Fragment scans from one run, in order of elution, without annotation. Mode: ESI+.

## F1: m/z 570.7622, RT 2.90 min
483.183;26
455.196;11
329.181;10
251.148;9
243.133;30
230.113;100
217.118;71
215.137;41
213.088;10
110.072;28

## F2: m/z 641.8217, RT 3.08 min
397.165;21
380.171;22
363.179;19
324.655;11
315.175;19
314.171;100
269.106;29
266.122;11
235.120;19
217.118;54

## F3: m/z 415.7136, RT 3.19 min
404.178;13
403.176;56
375.181;42
315.177;59
273.138;16
272.135;100
255.108;20
201.088;14
200.103;17
84.045;16

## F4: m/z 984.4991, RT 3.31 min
984.500;100
839.432;9
838.430;19
739.363;9
638.314;8
524.272;15
437.239;6
411.187;12
185.092;9
157.097;7

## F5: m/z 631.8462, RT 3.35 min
564.323;80
509.780;45
509.275;60
460.246;58
459.743;100
395.221;43
355.161;60
246.143;67
226.119;52
133.060;70

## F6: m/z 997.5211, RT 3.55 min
997.520;50
866.469;9
865.466;17
752.383;6
657.327;8
656.326;22
570.296;32
569.293;100
437.239;10
324.156;9

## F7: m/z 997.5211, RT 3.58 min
997.521;41
866.471;9
865.467;16
752.383;6
657.327;7
656.325;21
570.297;31
569.293;100
437.240;10
324.156;11

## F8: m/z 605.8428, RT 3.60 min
521.292;33
520.791;57
365.195;20
312.191;42
268.167;13
211.144;59
184.152;13
183.149;100
171.112;18
143.118;28

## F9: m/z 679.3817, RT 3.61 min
652.870;6
652.365;8
637.861;6
637.360;7
440.250;5
245.131;17
244.129;100
230.139;5
227.101;7
147.076;22

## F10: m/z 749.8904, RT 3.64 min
723.877;60
723.378;93
722.874;85
708.370;76
707.869;57
381.249;53
280.117;60
246.144;100
136.075;83
133.060;85

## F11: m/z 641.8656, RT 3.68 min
245.129;14
244.127;100
227.100;7
216.132;5
216.096;4
201.121;8
173.127;15
147.075;24
130.048;6
129.101;3

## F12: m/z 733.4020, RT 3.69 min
733.402;31
482.292;50
387.221;58
369.210;96
300.187;55
234.106;85
201.121;36
187.106;100
159.111;57
147.075;38

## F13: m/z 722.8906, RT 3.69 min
696.374;5
695.870;5
680.872;6
281.146;6
245.129;14
244.126;100
227.100;5
204.085;6
147.074;16
130.048;4

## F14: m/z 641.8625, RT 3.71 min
245.128;15
244.126;100
227.099;8
216.131;6
216.093;6
201.120;9
173.126;19
147.074;31
130.047;6
86.095;6

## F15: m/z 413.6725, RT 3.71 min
377.187;20
342.152;28
290.156;21
207.084;34
179.091;19
143.116;27
136.073;22
132.100;28
110.070;100
86.096;22

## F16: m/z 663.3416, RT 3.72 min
634.307;26
437.233;28
342.197;22
324.151;49
246.140;24
213.156;56
185.163;67
147.074;100
130.048;68
86.096;33

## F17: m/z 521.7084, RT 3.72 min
342.151;31
274.113;32
246.120;36
217.116;32
189.083;92
171.074;25
136.073;25
132.099;29
126.053;42
110.069;100

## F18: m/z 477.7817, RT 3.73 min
414.238;100
386.244;64
327.208;96
256.148;46
242.151;90
171.109;35
143.115;73
101.069;35
86.095;80
84.043;40

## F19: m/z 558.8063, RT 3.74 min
418.711;62
410.207;52
409.703;84
395.707;51
395.201;54
394.698;84
281.156;61
245.182;66
101.070;68
86.095;100

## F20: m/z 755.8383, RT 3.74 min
754.337;9
601.774;15
601.272;14
310.134;43
244.135;10
227.110;13
147.073;62
137.076;11
136.073;100
130.047;26

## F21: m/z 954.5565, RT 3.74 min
954.555;100
841.476;1
718.329;2
605.336;1
541.330;1
482.288;1
414.238;1
327.205;1
326.165;1
297.148;1

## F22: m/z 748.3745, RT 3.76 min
748.374;23
457.257;24
421.164;37
329.220;22
328.217;100
292.124;60
197.125;42
181.094;27
169.130;41
136.073;40

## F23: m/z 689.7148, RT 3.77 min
386.197;22
245.127;16
244.125;100
243.130;16
243.104;18
240.131;17
226.114;16
173.125;27
147.074;28
129.100;19

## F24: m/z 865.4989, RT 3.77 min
865.499;100
734.448;12
733.448;21
621.369;9
620.366;31
507.285;14
436.247;11
381.243;15
353.213;9
268.161;13

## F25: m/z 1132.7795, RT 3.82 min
495.173;16
292.099;46
275.093;15
274.088;100
204.084;38
197.041;15
186.072;23
167.030;14
144.062;10
126.054;15

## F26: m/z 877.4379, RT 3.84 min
877.438;80
730.388;59
712.377;40
631.320;64
516.294;42
431.208;38
397.239;59
302.166;100
284.156;78
201.120;52

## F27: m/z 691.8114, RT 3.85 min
527.284;10
407.199;10
345.140;18
250.113;13
244.136;14
227.109;14
182.077;12
137.076;12
136.074;100
129.100;9

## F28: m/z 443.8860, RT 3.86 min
403.214;44
365.201;36
286.159;43
235.115;55
228.140;38
211.116;47
207.119;87
166.058;28
120.079;100
110.070;77

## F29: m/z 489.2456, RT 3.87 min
404.182;23
403.174;100
375.180;45
315.176;38
272.135;92
255.110;23
227.114;17
166.086;51
120.080;67
84.045;20

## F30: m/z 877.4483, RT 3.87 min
877.451;73
730.391;38
631.327;56
516.302;40
431.210;37
397.245;53
302.170;100
284.159;97
215.138;43
201.124;38

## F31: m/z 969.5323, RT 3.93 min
969.532;59
822.479;15
723.409;24
644.338;37
643.334;100
610.324;14
496.280;24
397.212;36
284.126;33
228.136;17

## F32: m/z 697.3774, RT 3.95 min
697.377;70
649.391;44
648.891;87
648.389;100
628.414;22
534.332;22
491.787;21
229.118;24
201.124;66
175.120;24

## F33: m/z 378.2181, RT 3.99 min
357.174;10
356.163;11
355.157;40
258.107;22
226.118;100
198.125;55
143.117;59
132.103;14
115.086;33
86.097;35

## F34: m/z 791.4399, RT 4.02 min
791.440;100
788.431;4
645.377;4
644.371;11
357.177;8
245.129;3
244.093;11
237.125;4
166.086;6
129.101;3

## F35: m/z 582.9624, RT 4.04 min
395.203;22
377.192;18
266.159;23
264.141;21
263.138;100
226.154;31
197.128;18
169.132;24
129.101;33
110.071;40

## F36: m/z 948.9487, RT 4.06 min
840.910;83
840.408;85
825.901;81
581.271;84
498.196;100
468.186;84
390.176;88
351.130;78
333.119;77
129.101;85

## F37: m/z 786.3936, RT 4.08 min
495.221;18
424.184;25
391.178;19
390.175;72
261.122;36
243.107;100
233.127;24
226.081;23
187.107;21
132.076;28

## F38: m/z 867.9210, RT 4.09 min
840.904;57
390.175;70
369.139;65
351.128;76
321.117;60
261.122;74
243.107;71
233.128;59
187.107;85
129.102;100

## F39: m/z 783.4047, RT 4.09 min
495.221;19
424.184;26
390.175;74
261.122;36
244.125;24
243.107;100
233.127;27
226.081;23
187.107;19
132.076;29

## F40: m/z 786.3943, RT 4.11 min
424.184;23
391.178;18
390.176;66
261.122;37
244.126;27
243.108;100
233.127;26
226.081;25
187.107;19
132.076;26

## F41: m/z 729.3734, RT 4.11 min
495.223;30
424.186;41
389.217;44
276.133;63
261.122;65
248.138;100
233.127;67
231.112;44
187.107;54
129.102;38

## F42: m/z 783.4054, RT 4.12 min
495.220;25
424.184;24
390.176;75
261.122;40
244.127;36
243.108;100
233.127;32
226.081;23
187.106;20
132.076;29

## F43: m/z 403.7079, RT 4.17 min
247.143;21
245.114;32
220.150;8
219.149;49
217.134;21
169.098;12
141.101;14
121.085;10
120.081;100
70.067;12

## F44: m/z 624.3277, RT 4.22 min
622.029;100
540.007;11
477.990;4
297.160;4
247.145;5
227.103;8
219.149;9
217.134;6
129.102;4
120.081;13

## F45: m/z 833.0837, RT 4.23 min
742.369;6
526.268;8
488.255;6
395.231;9
342.186;23
341.182;100
245.130;10
244.128;58
147.076;10
120.082;7

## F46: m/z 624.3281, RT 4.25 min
622.030;100
558.016;4
540.006;10
477.990;4
227.103;4
219.150;6
217.134;4
120.081;9

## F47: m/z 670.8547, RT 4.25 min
635.338;17
634.332;70
392.194;18
337.223;16
300.192;44
270.118;36
217.134;23
201.123;100
173.129;62
136.074;18

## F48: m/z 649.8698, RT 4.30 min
567.306;14
531.285;14
483.262;12
339.205;29
263.141;12
235.145;20
231.171;20
183.149;12
136.076;100
101.072;15

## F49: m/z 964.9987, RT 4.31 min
956.500;15
955.996;20
955.495;18
408.215;33
378.206;25
327.157;18
309.146;25
279.135;15
245.132;18
244.130;100

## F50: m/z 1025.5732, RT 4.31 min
1025.569;53
829.443;17
828.438;50
827.435;100
782.470;20
781.465;38
653.402;11
584.332;16
583.327;39
455.267;12

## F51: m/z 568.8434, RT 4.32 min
502.305;22
502.272;19
405.253;57
387.242;19
339.205;60
211.146;29
183.150;29
136.077;100
129.103;21
101.072;18

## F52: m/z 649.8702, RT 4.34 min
531.281;14
483.261;13
339.204;28
263.142;11
235.144;22
231.172;16
183.151;11
137.080;11
136.077;100
101.072;15

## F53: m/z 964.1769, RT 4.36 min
809.424;55
780.917;70
623.323;70
495.227;65
424.190;64
261.125;100
233.130;86
187.109;85
136.076;67
129.103;73

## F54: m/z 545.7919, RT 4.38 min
404.181;14
403.178;58
375.183;13
315.179;13
293.165;12
279.171;15
272.136;32
121.085;11
120.081;100
101.072;12

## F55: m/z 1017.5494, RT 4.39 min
1017.549;36
886.456;9
788.443;8
787.439;16
642.376;7
641.373;38
640.370;100
543.316;7
509.275;6
323.172;9

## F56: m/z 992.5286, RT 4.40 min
992.530;100
809.424;75
623.322;71
495.227;57
424.189;62
315.204;67
261.125;56
187.108;98
185.130;72
129.103;73

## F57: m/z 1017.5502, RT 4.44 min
1017.549;38
886.450;10
788.441;9
787.437;15
642.380;8
641.374;36
640.370;100
509.275;6
410.206;6
323.175;9

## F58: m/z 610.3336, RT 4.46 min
419.173;48
414.709;26
379.191;27
315.161;33
301.163;94
245.188;26
244.140;13
210.090;16
120.082;100
86.098;22

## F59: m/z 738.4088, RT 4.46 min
615.357;27
515.283;28
500.278;39
458.744;27
410.214;30
263.141;100
233.097;30
231.171;40
226.155;42
217.135;46

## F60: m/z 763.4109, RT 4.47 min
609.342;6
365.220;15
337.226;12
299.139;9
245.132;17
244.131;100
227.104;7
217.136;8
147.077;18
130.051;7

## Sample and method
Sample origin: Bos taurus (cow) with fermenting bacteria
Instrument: maXis
Study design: Metabolite profiling of commercial and homemade yogurts, milk with yogurt culture, and organic milk from a food metabolomics class project. Samples differ by product type and brand, with a few runs of solvent blanks and standards.
This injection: extract: ethanol-water (19:1); method: C18 reverse phase, positive ESI, maXis Impact; brand: Sun Valley Dairy; material: yogurt
Dataset: Sytem wide MS class 2018 Food group 4 milk yogurt
MassIVE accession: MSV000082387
